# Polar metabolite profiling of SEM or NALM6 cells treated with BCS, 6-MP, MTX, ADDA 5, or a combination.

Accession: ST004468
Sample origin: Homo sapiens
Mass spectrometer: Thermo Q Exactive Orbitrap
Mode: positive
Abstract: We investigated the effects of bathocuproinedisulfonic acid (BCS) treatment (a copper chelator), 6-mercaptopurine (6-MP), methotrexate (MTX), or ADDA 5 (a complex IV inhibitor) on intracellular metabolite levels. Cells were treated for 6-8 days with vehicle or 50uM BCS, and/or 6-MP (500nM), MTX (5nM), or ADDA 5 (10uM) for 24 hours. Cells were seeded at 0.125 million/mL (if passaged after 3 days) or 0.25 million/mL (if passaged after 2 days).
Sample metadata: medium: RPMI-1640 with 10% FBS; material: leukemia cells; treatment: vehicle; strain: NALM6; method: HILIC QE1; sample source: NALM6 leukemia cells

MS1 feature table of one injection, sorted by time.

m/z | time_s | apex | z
124.068 | 637 | 6.4e4 | -
151.096 | 637 | 4.1e4 | -
276.195 | 637 | 3.9e4 | -
196.982 | 637 | 3.9e4 | -
167.034 | 637 | 3.8e4 | -
192.086 | 637 | 3.5e4 | -
513.119 | 640 | 5.8e4 | -
96.044 | 640 | 5.3e4 | -
176.082 | 641 | 5.4e4 | -
446.034 | 641 | 3.7e4 | -
183.040 | 643 | 9.5e4 | -
189.050 | 643 | 8.6e4 | -
227.102 | 643 | 3.3e4 | -
229.045 | 645 | 7.1e5 | 1
451.119 | 645 | 3.2e5 | -
441.079 | 645 | 1.2e5 | -
251.027 | 645 | 1.2e5 | -
206.113 | 646 | 3.2e5 | -
484.276 | 646 | 7.3e4 | -
198.149 | 646 | 5.0e4 | -
214.118 | 646 | 4.4e4 | -
176.139 | 646 | 4.3e4 | -
270.148 | 646 | 3.6e4 | -
242.641 | 648 | 3.6e5 | -
88.112 | 648 | 8.0e4 | -
112.087 | 648 | 6.3e4 | -
172.108 | 648 | 5.6e4 | -
525.279 | 648 | 4.4e4 | -
142.122 | 648 | 4.2e4 | -
480.097 | 648 | 4.0e4 | -
137.034 | 648 | 3.3e4 | -
347.071 | 653 | 5.2e5 | -
346.087 | 653 | 3.1e5 | 1
383.092 | 653 | 9.4e4 | -
617.822 | 653 | 8.3e4 | -
457.071 | 653 | 5.4e4 | -
174.039 | 653 | 3.7e4 | -
437.103 | 653 | 3.3e4 | -
537.037 | 654 | 2.5e5 | 1
216.050 | 654 | 2.2e5 | -
